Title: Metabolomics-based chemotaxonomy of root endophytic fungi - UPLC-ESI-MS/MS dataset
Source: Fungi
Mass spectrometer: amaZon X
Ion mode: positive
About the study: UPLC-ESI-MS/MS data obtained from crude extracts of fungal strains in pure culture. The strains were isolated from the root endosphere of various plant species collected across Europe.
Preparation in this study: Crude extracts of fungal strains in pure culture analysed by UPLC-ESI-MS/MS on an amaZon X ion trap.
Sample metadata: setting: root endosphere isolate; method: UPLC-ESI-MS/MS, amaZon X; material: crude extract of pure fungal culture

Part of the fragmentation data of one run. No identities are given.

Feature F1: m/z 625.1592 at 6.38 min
<masses>364.075 365.086 460.169 462.176 488.113 489.118</masses>
<heights>111 34 146 136 1000 266</heights>

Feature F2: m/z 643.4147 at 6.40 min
<masses>364.029 391.053 449.214 462.155 463.092 476.148 478.153 488.129 489.076 491.193 505.130 537.294 555.210 599.263 600.210 623.182 624.217 625.184 626.184 627.187 630.991 632.102</masses>
<heights>142 76 133 595 154 78 180 373 122 79 86 81 134 265 143 98 226 1000 230 82 111 103</heights>

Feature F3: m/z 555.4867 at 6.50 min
<masses>317.116 354.993 423.242 448.117 449.238 450.188 453.209 470.084 493.273 510.935 511.183 511.363 512.374 513.425 514.750 522.054 535.547 536.108 537.106 537.564 538.005 539.243</masses>
<heights>557 227 771 258 640 257 305 241 1000 315 985 347 251 984 383 819 408 773 326 444 633 310</heights>

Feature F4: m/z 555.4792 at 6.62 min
<masses>405.171 420.978 422.144 423.156 423.337 436.036 442.026 449.193 467.126 478.147 493.242 504.398 509.007 511.219 512.218 517.041 522.091 536.157 537.314 538.834 540.053 544.678</masses>
<heights>452 205 154 147 137 292 168 412 189 135 333 146 248 1000 292 140 192 456 346 176 153 137</heights>

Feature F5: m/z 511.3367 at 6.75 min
<masses>175.219 192.945 290.991 323.109 331.175 332.233 335.074 349.026 379.062 420.453 423.095 423.272 449.211 453.081 467.213 468.164 477.127 479.053 492.050 492.262 494.130 495.148</masses>
<heights>415 570 411 582 380 526 939 408 494 427 479 374 589 520 1000 671 443 368 618 858 880 377</heights>

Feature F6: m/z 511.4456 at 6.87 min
<masses>217.016 313.078 338.928 373.053 387.234 396.654 405.166 430.063 442.929 448.246 466.131 467.214 468.171 474.965 488.959 492.079 493.228 494.159 495.089 496.119 500.682 507.254</masses>
<heights>251 337 224 223 270 244 407 260 216 274 350 1000 458 246 219 438 515 379 691 289 218 235</heights>

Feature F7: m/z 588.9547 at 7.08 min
<masses>188.016 205.123 361.153 362.181 392.059 393.094 466.733 467.260 474.233 475.231 476.266 490.227 491.085 527.117 555.680 569.213 571.258 573.303 574.288 579.693 580.163 580.709</masses>
<heights>82 131 882 179 383 105 341 103 950 265 78 133 325 216 123 117 149 1000 295 572 397 85</heights>

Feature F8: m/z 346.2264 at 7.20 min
<masses>141.096 143.083 158.072 159.054 169.016 176.086 187.044 204.062 205.022 222.005 282.173 300.095 328.131 329.114</masses>
<heights>45 52 655 76 33 152 194 1000 132 41 52 114 243 60</heights>

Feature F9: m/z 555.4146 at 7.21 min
<masses>270.928 306.803 361.257 388.047 405.461 441.178 449.269 455.198 467.118 480.192 490.679 493.091 511.232 512.186 513.036 535.193 535.871 536.136 537.146 538.010 539.121 539.475</masses>
<heights>130 137 169 166 146 182 162 181 354 131 179 212 1000 275 205 204 362 286 221 156 257 407</heights>

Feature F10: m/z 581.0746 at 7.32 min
<masses>188.025 205.094 259.018 312.035 361.172 362.216 376.107 377.108 378.112 466.723 467.251 474.278 475.166 476.181 477.171 548.715 549.254 571.727 572.293 573.307 574.271 575.298</masses>
<heights>70 64 42 35 845 129 588 197 36 258 134 879 598 170 41 36 37 81 37 1000 323 39</heights>

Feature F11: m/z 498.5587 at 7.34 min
<masses>269.156 300.043 318.130 323.189 360.075 362.127 374.043 388.172 391.164 409.159 410.092 414.119 417.180 435.217 436.136 444.085 445.203 452.241 463.221 480.149 481.142 482.201</masses>
<heights>229 223 343 210 204 347 1000 217 252 842 184 180 220 225 259 284 219 257 206 564 970 316</heights>

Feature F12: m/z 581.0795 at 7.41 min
<masses>188.062 205.024 229.090 259.090 361.157 362.194 376.049 377.015 378.021 466.734 467.266 467.768 474.239 475.159 476.150 476.976 573.287 574.264</masses>
<heights>56 57 32 42 688 60 384 119 37 277 145 34 709 558 92 40 1000 420</heights>

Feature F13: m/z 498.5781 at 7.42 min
<masses>253.044 318.107 323.003 341.064 362.094 374.099 375.072 388.146 409.088 410.075 417.142 418.155 426.109 435.149 444.147 445.224 452.199 463.152 480.132 481.074 481.269 482.250</masses>
<heights>275 483 219 228 402 709 241 254 1000 401 433 224 300 283 237 242 265 270 768 882 475 343</heights>

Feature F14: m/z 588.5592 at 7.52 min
<masses>188.035 205.115 361.209 362.211 376.084 377.068 473.784 474.285 474.822 475.260 476.341 488.770 489.172 490.117 544.226 564.781 573.281 574.328 575.294 578.750 579.323</masses>
<heights>50 141 655 178 354 86 243 1000 48 245 38 57 370 95 52 36 908 295 53 61 38</heights>

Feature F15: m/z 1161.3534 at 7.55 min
<masses>1096.662 1097.575</masses>
<heights>1000 622</heights>

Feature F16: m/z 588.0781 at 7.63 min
<masses>204.978 259.011 361.175 362.113 376.052 377.000 378.064 383.249 401.302 473.759 474.245 474.733 475.152 475.305 476.024 489.141 527.234 570.306 573.285 574.260 578.702 579.193</masses>
<heights>87 80 1000 176 732 112 72 44 124 218 910 51 486 53 119 124 54 51 311 77 110 80</heights>

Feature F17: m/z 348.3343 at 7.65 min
<masses>141.103 143.073 158.078 159.088 169.014 176.089 177.003 187.074 204.025 205.073 302.194 329.119 330.158 331.147</masses>
<heights>31 49 486 52 50 205 35 123 1000 79 129 39 228 160</heights>

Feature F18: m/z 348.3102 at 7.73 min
<masses>158.061 159.060 169.032 176.058 186.991 204.080 222.121 284.128 302.149 329.105 330.146 331.103</masses>
<heights>432 73 61 176 105 1000 37 52 110 65 240 93</heights>

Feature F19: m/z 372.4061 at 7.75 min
<masses>141.054 158.098 159.100 169.041 176.047 186.972 204.021 204.988 326.081 354.168 355.252</masses>
<heights>92 823 89 78 53 226 1000 94 65 62 30</heights>

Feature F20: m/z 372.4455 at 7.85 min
<masses>141.098 158.064 159.017 169.014 176.148 187.027 204.059 205.037 326.165 354.188 355.214 356.238</masses>
<heights>43 572 54 58 63 160 1000 118 56 126 38 52</heights>

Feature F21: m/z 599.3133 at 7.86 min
<masses>373.241 454.242 468.687 469.316 474.207 475.240 478.252 480.209 498.193 498.695 555.185 556.269 564.022 567.181 568.195 573.280 577.808 579.263 580.245 581.224 582.239 588.204</masses>
<heights>281 679 565 287 371 323 293 408 395 290 1000 472 322 842 390 607 301 332 427 928 339 424</heights>

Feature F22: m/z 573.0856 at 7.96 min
<masses>188.087 205.106 344.233 352.264 360.126 361.185 362.208 387.296 388.291 458.275 458.796 459.167 459.753 460.173 461.129 474.252 475.262 476.266 563.747</masses>
<heights>32 44 46 35 252 594 135 176 35 42 345 1000 67 224 81 843 264 41 64</heights>

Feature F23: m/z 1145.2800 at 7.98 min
<masses>344.146 359.837 360.079 459.189 460.174 572.229 573.201 669.393 670.355 671.209 695.380 768.465 899.552 912.515 916.522 940.534 941.539 958.574 959.534 960.522 1126.588 1127.631</masses>
<heights>44 40 133 241 60 138 57 49 38 37 47 39 54 50 35 232 101 1000 567 195 62 35</heights>

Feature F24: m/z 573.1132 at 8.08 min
<masses>205.039 344.143 359.779 360.042 361.141 362.168 369.265 387.310 388.371 431.042 458.733 459.133 459.775 460.129 461.142 461.991 474.243 475.274 564.219</masses>
<heights>48 86 41 184 528 95 67 182 33 56 255 1000 35 259 98 30 998 296 47</heights>

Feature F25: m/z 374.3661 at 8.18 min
<masses>141.042 143.039 158.100 159.052 168.989 176.035 187.025 188.007 204.063 205.067 328.168 329.022 355.122 356.211 357.183</masses>
<heights>57 40 606 115 43 170 193 30 1000 64 112 34 34 146 149</heights>

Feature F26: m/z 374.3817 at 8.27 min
<masses>141.055 143.073 158.097 159.076 169.104 176.114 187.037 204.031 205.039 310.151 328.173 339.196 356.183 357.181</masses>
<heights>53 34 650 81 35 146 129 1000 126 33 109 52 165 123</heights>

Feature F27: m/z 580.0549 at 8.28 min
<masses>187.975 359.990 361.155 362.161 376.091 404.195 434.193 435.179 459.149 460.182 461.110 465.758 466.788 472.818 473.183 474.286 475.214 562.161 571.813 572.253 573.295 574.278</masses>
<heights>66 215 493 179 48 135 280 80 351 108 64 152 82 47 313 1000 305 45 89 193 567 108</heights>

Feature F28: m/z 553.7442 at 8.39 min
<masses>191.198 313.053 345.068 359.180 360.192 423.130 435.078 446.107 459.355 475.180 476.162 477.162 478.162 489.183 493.193 511.246 517.232 518.234 534.238 535.213 536.173 537.125</masses>
<heights>289 93 80 71 162 67 66 67 116 69 826 435 120 75 97 118 120 108 114 1000 320 119</heights>

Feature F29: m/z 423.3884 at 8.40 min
<masses>211.083 225.066 229.084 273.217 278.084 295.181 301.114 351.122 351.943 359.217 369.100 377.229 379.201 391.053 394.994 397.241 401.117 404.249 405.208 406.097 407.032 407.356</masses>
<heights>307 343 226 487 262 862 253 451 279 248 1000 243 375 215 220 289 430 565 900 499 255 221</heights>

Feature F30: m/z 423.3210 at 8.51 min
<masses>239.039 259.121 279.113 295.234 317.112 351.152 353.193 355.206 361.154 362.222 369.083 380.189 385.208 386.069 387.237 399.170 403.133 403.742 404.155 404.997 405.266 406.158</masses>
<heights>258 538 349 309 215 326 304 361 286 402 265 522 275 253 338 559 811 246 1000 234 917 233</heights>

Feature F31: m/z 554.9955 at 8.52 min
<masses>394.157 434.211 441.123 456.860 467.197 468.149 471.080 476.203 478.088 493.140 494.115 495.093 496.063 497.028 507.251 511.219 512.224 535.182 535.996 536.350 537.205 538.058</masses>
<heights>646 644 223 195 351 202 249 324 1000 210 408 249 283 235 204 821 590 950 345 462 471 605</heights>

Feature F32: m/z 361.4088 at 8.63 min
<masses>149.079 173.177 189.140 229.137 239.072 265.116 269.299 275.147 275.272 277.135 279.167 280.207 295.123 297.162 298.274 307.187 308.099 313.237 325.152 326.086 343.167 344.186</masses>
<heights>45 47 48 457 59 53 47 104 43 45 189 52 170 107 45 184 49 159 552 129 1000 180</heights>

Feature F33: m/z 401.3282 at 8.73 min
<masses>141.061 143.026 158.088 159.118 169.056 176.043 187.042 188.121 204.029 205.042 354.203 382.209 383.190 384.200</masses>
<heights>54 34 480 69 67 83 139 33 1000 92 87 104 294 114</heights>

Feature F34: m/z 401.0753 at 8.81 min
<masses>141.065 145.022 158.055 159.092 168.984 176.100 176.965 187.042 201.107 204.056 205.058 326.238 336.168 342.168 353.158 355.149 357.105 382.212 383.135 384.165 391.147 392.147</masses>
<heights>96 63 260 55 48 111 46 103 34 1000 116 63 36 38 50 47 42 108 613 101 51 35</heights>

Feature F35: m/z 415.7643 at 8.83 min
<masses>114.991 116.996 119.073 120.029 127.065 133.062 144.945 151.035 247.109 277.006 279.096 295.049 344.959 385.943 397.145</masses>
<heights>30 42 1000 48 96 210 36 33 101 83 93 284 30 43 216</heights>

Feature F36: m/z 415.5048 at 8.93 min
<masses>119.082 120.145 126.993 133.018 144.990 247.025 259.012 276.955 277.180 279.026 294.367 295.010 351.121 357.135 370.253 385.177 395.988 396.226 397.140 398.064 399.067 405.070</masses>
<heights>1000 103 132 177 38 50 42 87 47 99 33 345 35 40 45 49 39 71 189 98 68 77</heights>

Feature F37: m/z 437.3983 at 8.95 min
<masses>191.160 192.114 201.021 239.142 257.052 258.103 271.053 275.068 303.083 304.104 309.155 331.190 358.125 363.197 400.176 401.197 407.215 415.157 418.123 419.227 420.161 421.204</masses>
<heights>132 143 196 316 697 206 148 252 1000 167 154 227 167 135 270 183 314 156 633 546 587 226</heights>

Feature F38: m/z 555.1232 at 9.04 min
<masses>230.991 259.117 283.835 303.033 390.219 392.086 439.086 449.346 463.107 468.239 480.246 493.208 507.192 511.207 512.141 514.710 517.202 523.135 535.128 536.179 537.242 538.160</masses>
<heights>245 179 210 338 213 283 195 173 259 373 238 453 168 1000 253 179 182 182 806 254 416 616</heights>

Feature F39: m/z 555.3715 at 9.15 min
<masses>304.095 349.057 356.159 366.082 382.124 393.185 407.116 411.246 449.157 467.170 469.305 503.154 511.171 512.140 515.011 529.553 536.867 537.155 538.202 539.275 540.197 551.960</masses>
<heights>134 133 125 246 147 115 153 164 110 246 173 137 1000 220 142 120 114 330 123 141 166 116</heights>

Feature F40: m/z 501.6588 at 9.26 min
<masses>263.068 281.034 309.015 310.026 311.033 312.016 337.037 483.179 484.198 485.255</masses>
<heights>31 36 1000 161 885 113 48 293 86 40</heights>

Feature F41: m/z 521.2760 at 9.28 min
<masses>189.149 204.964 277.254 306.147 323.133 324.288 341.138 342.158 359.143 360.181 502.263 503.196</masses>
<heights>69 42 33 30 269 63 690 229 1000 304 62 122</heights>

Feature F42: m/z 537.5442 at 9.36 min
<masses>303.003 315.022 346.257 404.184 405.230 471.200 472.232 483.242 489.205 490.196 491.206 501.188 507.186 508.176 509.190 519.210 520.251</masses>
<heights>31 109 33 161 85 90 41 34 464 165 40 74 1000 250 50 186 61</heights>

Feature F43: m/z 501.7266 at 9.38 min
<masses>255.086 262.960 269.002 295.019 297.098 308.994 310.026 311.018 312.018 313.067 356.204 358.139 382.192 400.208 410.210 428.121 439.102 462.149 475.228 483.192 484.169 485.195</masses>
<heights>45 58 44 103 59 1000 118 743 56 47 40 97 74 98 261 121 82 49 109 392 81 674</heights>

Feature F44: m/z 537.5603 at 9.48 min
<masses>191.130 302.983 315.028 404.176 405.293 432.198 434.151 459.192 471.190 472.249 483.143 489.190 490.210 491.168 501.207 502.226 507.183 508.170 509.191 518.151 519.211 520.179</masses>
<heights>36 37 114 132 60 71 44 85 80 41 95 481 198 57 200 52 1000 265 87 43 262 106</heights>

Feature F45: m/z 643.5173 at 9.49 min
<masses>191.117 303.118 391.211 435.129 493.194 498.177 502.136 511.125 527.223 555.255 566.170 567.217 579.236 581.333 583.231 598.183 599.244 607.133 607.319 624.128 625.260 626.134</masses>
<heights>133 159 145 197 133 193 157 145 147 299 1000 192 173 234 143 158 868 143 162 163 955 379</heights>

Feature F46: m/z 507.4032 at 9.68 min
<masses>291.188 292.160 309.203 310.196 327.174 328.147 489.214</masses>
<heights>317 85 196 75 1000 186 51</heights>

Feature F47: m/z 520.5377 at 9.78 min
<masses>184.045 185.044 502.326 503.331</masses>
<heights>1000 30 730 169</heights>

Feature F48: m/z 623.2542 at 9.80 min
<masses>351.017 351.209 368.272 369.090 405.167 423.173 424.173 441.173 477.235 478.204 495.195 496.178 551.199 552.087 552.230 553.187 569.167 570.250 572.401 577.428 592.897 598.555</masses>
<heights>73 44 43 302 69 1000 46 86 282 42 239 66 520 83 41 84 359 118 43 43 41 46</heights>

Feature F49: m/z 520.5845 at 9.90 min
<masses>184.032 502.303 503.282</masses>
<heights>313 1000 343</heights>

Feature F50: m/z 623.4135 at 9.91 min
<masses>349.147 358.141 369.089 423.140 434.173 441.173 477.219 486.147 492.130 495.175 504.211 551.098 552.100 569.176 576.241 577.252 578.238 589.151 604.150 604.802 605.256 612.678</masses>
<heights>310 244 462 723 372 394 1000 235 279 449 225 244 283 806 302 488 366 351 746 308 523 220</heights>

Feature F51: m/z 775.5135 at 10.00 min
<masses>399.154 400.180</masses>
<heights>1000 217</heights>

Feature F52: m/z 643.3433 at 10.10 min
<masses>279.133 383.302 420.113 422.170 482.271 493.214 495.210 499.315 500.232 501.288 502.363 529.246 537.222 555.304 556.216 596.537 599.173 600.255 624.309 625.267 626.229 641.165</masses>
<heights>156 162 133 244 131 185 160 711 153 1000 222 355 152 346 217 138 404 197 398 264 133 198</heights>

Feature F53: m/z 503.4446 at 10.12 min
<masses>191.182 195.976 196.995 198.030 298.958 299.143 309.176 309.987 313.055 325.169 341.192 349.111 393.173 401.193 439.180 440.095 473.245 473.693 484.350 485.184 486.182 487.251</masses>
<heights>199 853 181 143 534 215 152 142 168 227 403 684 150 371 325 197 142 186 535 1000 308 160</heights>

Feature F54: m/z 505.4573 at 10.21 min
<masses>191.138 192.152 215.184 307.133 315.133 325.141 326.145 343.162 403.138 487.234 489.251</masses>
<heights>1000 91 52 41 39 200 44 117 58 137 39</heights>

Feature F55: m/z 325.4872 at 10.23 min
<masses>157.043 171.059 183.118 187.102 188.104 197.066 201.105 209.055 211.112 213.120 223.111 225.083 237.146 251.112 267.187 279.176 280.178 295.149 296.140 297.197 307.164 308.179</masses>
<heights>283 118 204 631 132 231 281 170 131 226 280 147 242 134 448 823 117 583 139 721 1000 188</heights>

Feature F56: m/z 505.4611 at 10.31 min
<masses>191.153 192.161 233.190 279.239 307.162 308.135 325.172 326.204 343.172 349.177 403.183 487.180 488.271 489.238</masses>
<heights>1000 106 45 37 149 30 360 50 186 35 66 151 34 251</heights>

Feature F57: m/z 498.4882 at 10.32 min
<masses>184.038 236.147 479.332 480.325 481.330 482.383</masses>
<heights>44 112 222 1000 326 50</heights>

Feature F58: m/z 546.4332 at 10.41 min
<masses>169.028 171.074 178.995 187.082 201.029 223.135 279.177 307.133 308.134 309.118 324.167 325.157 326.039 326.222 332.062 366.191 384.233 422.077 471.147 504.346 528.227 529.246</masses>
<heights>69 68 81 87 59 86 172 1000 220 106 69 919 113 116 61 78 185 100 82 90 157 84</heights>

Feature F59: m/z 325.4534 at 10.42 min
<masses>183.139 185.138 186.962 189.176 199.110 201.086 203.078 211.140 223.137 229.132 237.098 241.130 251.193 265.165 269.050 279.152 280.188 289.083 297.160 298.192 307.143 308.164</masses>
<heights>93 102 121 168 107 171 106 65 92 70 116 102 86 94 157 918 213 161 508 62 1000 251</heights>

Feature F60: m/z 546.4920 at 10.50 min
<masses>171.065 180.017 183.061 185.104 211.069 279.185 280.173 289.192 307.157 308.167 309.204 324.153 325.155 326.211 352.047 353.135 354.110 384.155 410.164 422.167 527.186 528.242</masses>
<heights>72 104 83 90 93 98 83 82 1000 169 75 114 792 272 85 118 127 200 77 152 71 199</heights>

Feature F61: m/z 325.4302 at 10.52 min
<masses>185.076 187.072 189.153 195.064 201.096 203.071 209.128 215.100 223.062 229.088 237.089 241.086 251.096 255.100 269.088 279.156 280.227 289.147 297.188 298.203 307.165 308.138</masses>
<heights>127 199 118 102 154 144 130 99 113 237 90 96 121 117 98 1000 162 109 570 92 957 180</heights>

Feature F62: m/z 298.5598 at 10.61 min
<masses>120.991 141.958 142.989 144.959 169.083 185.866 198.198 204.146 209.897 219.115 223.052 278.053 279.061 280.053 285.084</masses>
<heights>812 1000 144 547 373 400 33 114 404 207 133 691 476 721 440</heights>

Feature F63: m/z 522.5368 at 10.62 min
<masses>184.013 504.346 505.341 506.343</masses>
<heights>349 1000 280 88</heights>
